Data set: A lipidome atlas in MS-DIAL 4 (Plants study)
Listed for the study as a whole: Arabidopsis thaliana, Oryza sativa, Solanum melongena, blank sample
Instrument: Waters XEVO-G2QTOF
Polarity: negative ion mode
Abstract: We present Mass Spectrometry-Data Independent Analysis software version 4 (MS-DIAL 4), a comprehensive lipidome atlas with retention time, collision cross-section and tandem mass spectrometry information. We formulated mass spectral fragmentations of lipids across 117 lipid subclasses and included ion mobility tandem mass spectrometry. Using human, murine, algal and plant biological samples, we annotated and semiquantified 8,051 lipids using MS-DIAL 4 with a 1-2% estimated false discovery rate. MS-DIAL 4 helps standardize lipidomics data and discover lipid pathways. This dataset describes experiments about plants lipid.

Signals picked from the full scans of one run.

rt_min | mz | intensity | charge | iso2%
1.93 | 144.8817 | 3.9e2 | - | -
1.93 | 137.0092 | 2.9e2 | - | -
1.93 | 315.8330 | 2.9e2 | - | -
1.93 | 142.8846 | 2.5e2 | - | -
1.93 | 341.0488 | 2.3e2 | - | -
1.93 | 124.0520 | 4.2e2 | - | -
1.94 | 107.0269 | 3.7e2 | - | -
1.94 | 134.0365 | 2.8e2 | - | -
1.94 | 299.8645 | 2.8e2 | - | -
1.94 | 770.4596 | 2.8e2 | - | -
1.94 | 106.0400 | 2.7e2 | - | -
1.94 | 148.0509 | 2.6e2 | - | -
1.94 | 658.4065 | 2.2e2 | - | -
1.94 | 116.9281 | 3.0e2 | - | -
1.94 | 178.9760 | 2.8e2 | - | -
1.94 | 168.9898 | 2.2e2 | - | -
1.95 | 112.9877 | 4.2e2 | - | -
1.95 | 478.1214 | 3.8e2 | - | -
1.95 | 263.8901 | 4.2e2 | - | -
1.95 | 320.7121 | 2.9e2 | - | -
1.95 | 178.9813 | 2.5e2 | - | -
1.95 | 261.8920 | 2.5e2 | - | -
1.95 | 162.0652 | 2.3e2 | - | -
1.96 | 399.9226 | 2.4e2 | - | -
1.96 | 189.8580 | 2.2e2 | - | -
1.96 | 102.9320 | 2.7e2 | - | -
1.96 | 324.7179 | 2.6e2 | - | -
1.96 | 187.8631 | 2.5e2 | - | -
1.97 | 101.9340 | 5.7e2 | - | -
1.97 | 199.8033 | 3.7e2 | - | -
1.97 | 116.9240 | 3.3e2 | - | -
1.97 | 160.8431 | 2.8e2 | - | -
1.98 | 221.8430 | 5.9e2 | - | -
1.98 | 322.7172 | 4.3e2 | - | -
1.98 | 174.9552 | 3.6e2 | - | -
1.98 | 837.4642 | 2.7e2 | - | -
1.98 | 134.8944 | 2.6e2 | - | -
1.98 | 229.8743 | 2.2e2 | - | -
1.99 | 480.1131 | 3.6e2 | - | -
1.99 | 496.1789 | 3.5e2 | - | -
1.99 | 231.9322 | 2.4e2 | - | -
1.99 | 387.2299 | 6.8e2 | - | -
1.99 | 159.9770 | 3.8e2 | - | -
1.99 | 162.8402 | 3.4e2 | - | -
1.99 | 115.9211 | 2.4e2 | - | -
1.99 | 486.1508 | 4.2e2 | - | -
2.00 | 477.1238 | 3.5e2 | - | -
2.00 | 259.8152 | 3.2e2 | - | -
2.01 | 199.8078 | 2.7e2 | - | -
2.01 | 102.9340 | 2.9e2 | - | -
2.02 | 261.8931 | 3.2e2 | - | -
2.02 | 106.0428 | 3.1e2 | - | -
2.02 | 125.8715 | 2.9e2 | - | -
2.02 | 256.9520 | 2.5e2 | - | -
2.02 | 112.9885 | 2.3e2 | - | -
2.02 | 221.8397 | 6.7e2 | - | -
2.02 | 195.8108 | 3.4e2 | - | -
2.03 | 129.9369 | 3.0e2 | - | -
2.03 | 738.4221 | 2.4e2 | - | -
2.04 | 810.4934 | 2.7e2 | - | -
2.04 | 136.0528 | 2.6e2 | - | -
2.05 | 658.4168 | 6.5e2 | - | -
2.05 | 101.9374 | 3.9e2 | - | -
2.05 | 537.3331 | 2.6e2 | - | -
2.05 | 160.8449 | 2.5e2 | - | -
2.05 | 659.4070 | 2.5e2 | - | -
2.05 | 725.4138 | 2.2e2 | - | -
2.07 | 299.8657 | 4.3e2 | - | -
2.07 | 261.8962 | 3.8e2 | - | -
2.07 | 134.0359 | 3.2e2 | - | -
2.07 | 737.4101 | 2.8e2 | - | -
2.07 | 123.0570 | 2.3e2 | - | -
2.08 | 124.0501 | 3.4e2 | - | -
2.08 | 200.8593 | 3.3e2 | - | -
2.08 | 199.8057 | 3.0e2 | - | -
2.08 | 187.9394 | 2.3e2 | - | -
2.08 | 399.9277 | 2.9e2 | - | -
2.09 | 116.9264 | 3.8e2 | - | -
2.10 | 110.0358 | 4.4e2 | - | -
2.10 | 106.0400 | 4.0e2 | - | -
2.11 | 195.8125 | 4.9e2 | - | -
2.11 | 101.9413 | 3.0e2 | - | -
2.11 | 136.0512 | 2.5e2 | - | -
2.11 | 401.9189 | 2.4e2 | - | -
2.11 | 187.9426 | 2.9e2 | - | -
2.11 | 263.8884 | 2.8e2 | - | -
2.12 | 297.8702 | 4.3e2 | - | -
2.12 | 303.9406 | 3.8e2 | - | -
2.13 | 662.3365 | 5.8e2 | - | -
2.13 | 724.3515 | 4.8e2 | - | -
2.13 | 725.3460 | 3.5e2 | - | -
2.13 | 120.0544 | 3.1e2 | - | -
2.13 | 123.0541 | 2.6e2 | - | -
2.13 | 231.9286 | 2.5e2 | - | -
2.14 | 663.3286 | 3.3e2 | - | -
2.15 | 101.9309 | 6.0e2 | - | -
2.15 | 1175.7443 | 5.2e2 | - | -
2.15 | 400.9330 | 2.8e2 | - | -
2.16 | 756.3058 | 4.1e2 | - | -
2.16 | 142.8807 | 3.8e2 | - | -
2.16 | 124.0477 | 2.4e2 | - | -
2.17 | 259.8158 | 3.6e2 | - | -
2.17 | 160.8409 | 3.2e2 | - | -
2.17 | 656.3940 | 4.1e2 | 1 | -
2.19 | 261.8928 | 3.4e2 | - | -
2.19 | 399.9276 | 2.7e2 | - | -
2.19 | 339.9118 | 2.5e2 | - | -
2.19 | 317.8322 | 2.3e2 | - | -
2.20 | 110.0366 | 3.3e2 | - | -
2.20 | 600.3518 | 3.3e2 | - | -
2.20 | 129.9362 | 3.1e2 | - | -
2.21 | 322.7155 | 3.9e2 | - | -
2.21 | 145.9277 | 3.0e2 | - | -
2.21 | 115.9197 | 3.4e2 | - | -
2.21 | 182.8359 | 2.9e2 | - | -
2.21 | 199.8493 | 2.2e2 | - | -
2.21 | 823.4853 | 4.8e2 | - | -
2.21 | 196.8857 | 3.0e2 | - | -
2.22 | 116.9286 | 3.9e2 | - | -
2.22 | 299.8697 | 3.2e2 | - | -
2.22 | 162.8395 | 3.1e2 | - | -
2.23 | 195.8117 | 5.5e2 | - | -
2.23 | 101.9313 | 4.8e2 | - | -
2.23 | 144.8812 | 2.8e2 | - | -
2.23 | 480.1357 | 3.7e2 | - | -
2.23 | 390.2531 | 2.4e2 | - | -
2.24 | 124.0520 | 2.8e2 | - | -
2.24 | 400.2779 | 2.8e2 | - | -
2.25 | 123.0517 | 3.3e2 | - | -
2.25 | 145.9240 | 2.6e2 | - | -
2.25 | 187.9437 | 2.4e2 | - | -
2.25 | 324.7135 | 2.3e2 | - | -
2.26 | 148.0518 | 3.5e2 | - | -
2.26 | 136.0535 | 3.3e2 | - | -
2.26 | 142.8836 | 3.1e2 | - | -
2.26 | 261.8909 | 5.2e2 | - | -
2.26 | 134.8914 | 3.1e2 | - | -
2.26 | 256.8177 | 2.4e2 | - | -
2.27 | 324.7135 | 2.3e2 | - | -
2.27 | 195.8046 | 5.8e2 | - | -
2.27 | 159.9744 | 4.2e2 | - | -
2.27 | 243.8967 | 3.4e2 | - | -
2.27 | 120.0598 | 2.8e2 | - | -
2.28 | 480.1251 | 6.4e2 | - | -
2.28 | 123.0587 | 4.7e2 | - | -
2.28 | 662.4074 | 4.1e2 | - | -
2.28 | 187.8644 | 2.6e2 | - | -
2.29 | 189.8589 | 2.4e2 | - | -
2.29 | 391.2465 | 3.9e2 | - | -
2.29 | 488.1674 | 3.8e2 | - | -
2.29 | 162.8400 | 2.5e2 | - | -
2.30 | 159.9778 | 5.7e2 | - | -
2.30 | 493.2947 | 3.4e2 | - | -
2.30 | 299.8640 | 2.6e2 | - | -
2.30 | 124.0491 | 3.2e2 | - | -
2.30 | 134.8941 | 2.9e2 | - | -
2.30 | 142.8819 | 2.7e2 | - | -
2.30 | 320.7169 | 2.6e2 | - | -
2.31 | 480.1297 | 4.3e2 | - | -
2.31 | 231.9332 | 3.0e2 | - | -
2.31 | 399.9252 | 2.7e2 | - | -
2.31 | 160.8430 | 2.6e2 | - | -
2.32 | 101.9318 | 5.6e2 | - | -
2.32 | 144.8810 | 3.8e2 | - | -
2.32 | 196.8870 | 2.9e2 | - | -
2.32 | 839.4628 | 2.6e2 | - | -
2.32 | 123.0534 | 2.7e2 | - | -
2.33 | 299.8685 | 5.6e2 | - | -
2.33 | 200.8606 | 2.8e2 | - | -
2.33 | 106.0411 | 3.8e2 | - | -
2.33 | 231.9318 | 2.8e2 | - | -
2.34 | 297.8707 | 4.3e2 | - | -
2.34 | 112.9984 | 3.4e2 | - | -
2.34 | 145.9295 | 2.8e2 | - | -
2.34 | 102.9335 | 2.9e2 | - | -
2.34 | 225.7984 | 2.4e2 | - | -
2.35 | 813.4522 | 4.0e2 | - | -
2.35 | 187.9461 | 2.8e2 | - | -
2.35 | 677.4142 | 3.4e2 | - | -
2.36 | 823.4840 | 6.9e2 | 1 | -
2.36 | 259.8121 | 4.6e2 | - | -
2.36 | 870.5195 | 4.0e2 | - | -
2.36 | 101.9342 | 5.8e2 | - | -
2.36 | 142.8810 | 4.5e2 | - | -
2.36 | 102.9309 | 3.8e2 | - | -
2.37 | 199.8492 | 6.1e2 | - | -
2.37 | 813.4635 | 3.8e2 | - | -
2.37 | 136.0513 | 4.9e2 | - | -
2.37 | 127.0493 | 2.8e2 | - | -
2.37 | 162.8402 | 2.7e2 | - | -
2.37 | 137.0093 | 2.6e2 | - | -
2.37 | 256.8176 | 2.6e2 | - | -
2.37 | 150.0699 | 2.3e2 | - | -
2.38 | 116.9294 | 4.8e2 | - | -
2.39 | 423.1452 | 6.3e2 | - | -
2.39 | 259.8177 | 6.2e2 | - | -
2.39 | 765.4470 | 3.2e2 | - | -
2.39 | 145.9265 | 2.8e2 | - | -
2.40 | 663.4257 | 4.7e2 | - | -
2.40 | 315.8346 | 4.0e2 | - | -
2.40 | 499.0866 | 4.0e2 | - | -
2.40 | 442.0567 | 2.9e2 | - | -
2.41 | 398.1159 | 6.5e2 | - | -
2.41 | 319.7718 | 3.3e2 | - | -
2.41 | 877.6380 | 2.7e2 | - | -
2.41 | 146.8797 | 2.3e2 | - | -
2.42 | 1093.6661 | 4.0e2 | - | -
2.42 | 199.8067 | 3.0e2 | - | -
2.45 | 195.8112 | 5.0e2 | - | -
2.45 | 806.4875 | 6.3e2 | - | -
2.45 | 759.3954 | 5.5e2 | - | -
2.46 | 759.4111 | 4.4e2 | - | -
2.47 | 261.8931 | 2.7e2 | - | -
2.47 | 297.8708 | 2.7e2 | - | -
2.47 | 263.8937 | 2.6e2 | - | -
2.47 | 401.9284 | 2.2e2 | - | -
2.47 | 187.9416 | 4.4e2 | - | -
2.47 | 317.8356 | 2.3e2 | - | -
2.48 | 822.4795 | 3.4e2 | - | -
2.48 | 160.9751 | 2.3e2 | - | -
2.48 | 255.8247 | 6.3e2 | - | -
2.48 | 200.8589 | 3.6e2 | - | -
2.48 | 162.8400 | 2.9e2 | - | -
2.48 | 315.8325 | 2.7e2 | - | -
2.48 | 322.7242 | 2.6e2 | - | -
2.48 | 824.4887 | 2.3e2 | - | -
2.49 | 124.0524 | 3.4e2 | - | -
2.49 | 760.2431 | 3.6e2 | - | -
2.49 | 129.9373 | 2.4e2 | - | -
2.49 | 156.9822 | 2.3e2 | - | -
2.50 | 160.8413 | 3.1e2 | - | -
2.50 | 320.7202 | 2.6e2 | - | -
2.50 | 182.8362 | 2.3e2 | - | -
2.50 | 375.2742 | 3.2e2 | - | -
2.50 | 259.8161 | 2.9e2 | - | -
2.50 | 454.1398 | 2.9e2 | - | -
2.51 | 490.1141 | 5.0e2 | 1 | -
2.51 | 313.2375 | 4.5e2 | - | -
2.51 | 454.1288 | 4.1e2 | - | -
2.51 | 844.4386 | 2.8e2 | - | -
2.51 | 169.8768 | 2.5e2 | - | -
2.51 | 789.4432 | 2.5e2 | - | -
2.51 | 322.7124 | 2.4e2 | - | -
2.51 | 159.9757 | 3.3e2 | - | -
2.51 | 813.4533 | 2.4e2 | - | -
2.51 | 187.9420 | 2.4e2 | - | -
2.52 | 663.4279 | 4.6e2 | - | -
2.52 | 857.5352 | 3.8e2 | - | -
2.52 | 124.0488 | 2.9e2 | - | -
2.52 | 995.5613 | 2.8e2 | - | -
2.52 | 110.0413 | 2.8e2 | - | -
2.52 | 146.9653 | 2.6e2 | - | -
2.52 | 492.1118 | 3.2e2 | - | -
2.52 | 196.8834 | 2.2e2 | - | -
2.53 | 144.8834 | 3.9e2 | - | -
2.53 | 160.9745 | 2.5e2 | - | -
2.53 | 605.3795 | 4.0e2 | - | -
2.53 | 249.9778 | 2.6e2 | - | -
2.53 | 760.2550 | 2.6e2 | - | -
2.53 | 120.0558 | 2.3e2 | - | -
2.54 | 137.0089 | 2.7e2 | - | -
2.54 | 112.9987 | 2.3e2 | - | -
2.54 | 637.3920 | 6.9e2 | - | -
2.54 | 664.4219 | 4.4e2 | - | -
2.54 | 123.0556 | 3.4e2 | - | -
2.54 | 847.4989 | 2.8e2 | - | -
2.54 | 654.4298 | 3.3e2 | - | -
2.55 | 805.4818 | 3.9e2 | - | -
2.55 | 253.2140 | 3.2e2 | - | -
2.55 | 101.9364 | 3.6e2 | - | -
2.55 | 762.2676 | 2.5e2 | - | -
2.56 | 231.9354 | 3.4e2 | - | -
2.56 | 148.0506 | 2.9e2 | - | -
2.57 | 136.0505 | 3.8e2 | - | -
2.57 | 873.5328 | 3.7e2 | - | -
2.57 | 851.5156 | 3.0e2 | - | -
2.58 | 315.8295 | 4.0e2 | - | -
2.58 | 134.0367 | 2.3e2 | - | -
2.58 | 750.4622 | 6.9e2 | - | -
2.59 | 873.5195 | 3.4e2 | - | -
2.59 | 150.0667 | 2.2e2 | - | -
2.59 | 127.0532 | 2.8e2 | - | -
2.59 | 174.9543 | 2.4e2 | - | -
2.60 | 480.1480 | 2.6e2 | - | -
2.60 | 124.0536 | 2.4e2 | - | -
2.61 | 916.5532 | 4.4e2 | 1 | -
2.61 | 257.8209 | 6.8e2 | - | -
2.61 | 663.4208 | 3.2e2 | - | -
2.61 | 102.9320 | 2.5e2 | - | -
2.62 | 401.2959 | 4.9e2 | - | -
2.62 | 662.4173 | 4.2e2 | - | -
2.62 | 110.0401 | 2.6e2 | - | -
2.62 | 134.8938 | 2.4e2 | - | -
2.62 | 830.4903 | 4.6e2 | - | -
2.62 | 1121.6846 | 2.9e2 | - | -
2.62 | 187.9391 | 2.4e2 | - | -
2.63 | 259.8182 | 3.4e2 | - | -
2.63 | 297.8677 | 2.5e2 | - | -
2.63 | 231.9297 | 2.4e2 | - | -
2.63 | 142.8832 | 3.4e2 | - | -
2.64 | 197.8081 | 6.0e2 | - | -
2.64 | 775.4702 | 3.5e2 | - | -
2.64 | 125.0372 | 2.2e2 | - | -
2.65 | 447.3489 | 3.2e2 | - | -
2.65 | 195.8080 | 6.5e2 | - | -
2.65 | 136.0519 | 3.4e2 | - | -
2.65 | 106.0394 | 3.2e2 | - | -
2.65 | 809.5068 | 3.1e2 | - | -
2.65 | 937.4520 | 2.7e2 | - | -
2.66 | 124.0543 | 2.8e2 | - | -
2.66 | 777.4776 | 5.6e2 | - | -
2.66 | 199.8055 | 3.9e2 | - | -
2.66 | 938.4782 | 2.9e2 | - | -
2.66 | 199.8497 | 2.3e2 | - | -
2.67 | 937.4630 | 4.8e2 | - | -
2.67 | 841.4835 | 4.6e2 | - | -
2.67 | 879.4174 | 2.8e2 | - | -
2.67 | 134.8949 | 2.6e2 | - | -
2.67 | 840.4699 | 5.4e2 | - | -
2.67 | 795.4489 | 5.1e2 | - | -
2.68 | 425.1652 | 5.6e2 | - | -
2.68 | 840.4851 | 5.2e2 | - | -
2.68 | 160.9760 | 4.0e2 | - | -
2.68 | 177.9042 | 2.4e2 | - | -
2.69 | 442.0751 | 6.3e2 | - | -
2.69 | 806.4837 | 5.3e2 | - | -
2.69 | 642.4028 | 5.2e2 | 1 | -
2.69 | 424.1594 | 5.1e2 | - | -
2.69 | 815.4433 | 5.1e2 | 1 | -
2.69 | 875.4640 | 4.7e2 | - | -
2.69 | 759.4703 | 2.5e2 | - | -
2.69 | 636.3949 | 2.4e2 | - | -
2.69 | 846.5266 | 2.4e2 | - | -
2.70 | 500.0883 | 6.2e2 | - | -
2.70 | 661.3979 | 4.5e2 | - | -
2.70 | 136.0465 | 3.8e2 | - | -
2.70 | 851.5185 | 3.3e2 | - | -
2.70 | 142.8835 | 3.2e2 | - | -
2.70 | 427.1708 | 3.2e2 | - | -
2.70 | 895.6332 | 2.4e2 | - | -
2.71 | 144.8834 | 3.4e2 | - | -
2.72 | 845.5164 | 2.5e2 | - | -
2.73 | 635.3892 | 3.8e2 | - | -
2.73 | 124.0525 | 3.8e2 | - | -
2.73 | 116.9291 | 3.0e2 | - | -
2.74 | 995.5576 | 6.0e2 | - | -
2.74 | 1003.5379 | 5.9e2 | 1 | -
2.74 | 159.9775 | 5.1e2 | - | -
2.74 | 876.4667 | 3.3e2 | - | -
2.74 | 838.5273 | 3.3e2 | - | -
2.74 | 136.0524 | 3.2e2 | - | -
2.74 | 987.5498 | 2.6e2 | - | -
2.74 | 253.2200 | 2.2e2 | - | -
2.74 | 259.8149 | 4.2e2 | - | -
2.74 | 988.5355 | 3.3e2 | - | -
2.75 | 839.5261 | 3.1e2 | - | -
2.75 | 989.5656 | 2.7e2 | - | -
2.75 | 142.8824 | 3.5e2 | - | -
2.75 | 996.5629 | 2.5e2 | - | -
2.75 | 999.5917 | 2.4e2 | - | -
2.76 | 951.5599 | 2.4e2 | - | -
2.76 | 134.0353 | 2.3e2 | - | -
2.76 | 806.4773 | 3.9e2 | - | -
2.76 | 848.5306 | 2.5e2 | - | -
2.77 | 299.2617 | 5.6e2 | - | -
2.77 | 813.4667 | 4.0e2 | - | -
2.77 | 854.5311 | 2.8e2 | - | -
2.77 | 195.8146 | 4.2e2 | - | -
2.77 | 921.4766 | 3.6e2 | - | -
2.78 | 822.4801 | 4.8e2 | - | -
2.78 | 322.7144 | 2.9e2 | - | -
2.78 | 809.5025 | 4.8e2 | - | -
2.78 | 142.8798 | 4.2e2 | - | -
2.78 | 995.5712 | 4.1e2 | - | -
2.78 | 137.0072 | 3.2e2 | - | -
2.78 | 833.5091 | 3.2e2 | - | -
2.78 | 357.8791 | 3.0e2 | - | -
2.78 | 922.4615 | 2.9e2 | - | -
2.79 | 839.5362 | 4.5e2 | - | -
2.79 | 874.5517 | 3.9e2 | - | -
2.79 | 825.4916 | 6.7e2 | - | -
2.79 | 859.4602 | 4.5e2 | - | -
2.79 | 319.8189 | 2.6e2 | - | -
2.80 | 221.8418 | 6.2e2 | - | -
2.80 | 461.3673 | 5.5e2 | - | -
2.80 | 159.9759 | 6.6e2 | - | -
2.80 | 195.8114 | 5.2e2 | - | -
2.80 | 860.4059 | 4.7e2 | - | -
2.80 | 199.8018 | 3.8e2 | - | -
2.80 | 861.4321 | 3.0e2 | - | -
2.81 | 838.5260 | 4.7e2 | - | -
2.81 | 261.8927 | 2.9e2 | - | -
2.81 | 197.8078 | 5.5e2 | - | -
2.82 | 918.5749 | 4.5e2 | - | -
2.82 | 199.8068 | 4.3e2 | - | -
2.82 | 902.5710 | 2.4e2 | - | -
2.82 | 774.4787 | 2.3e2 | - | -
2.82 | 110.0375 | 2.5e2 | - | -
2.82 | 663.4165 | 2.2e2 | - | -
2.83 | 815.4651 | 2.8e2 | - | -
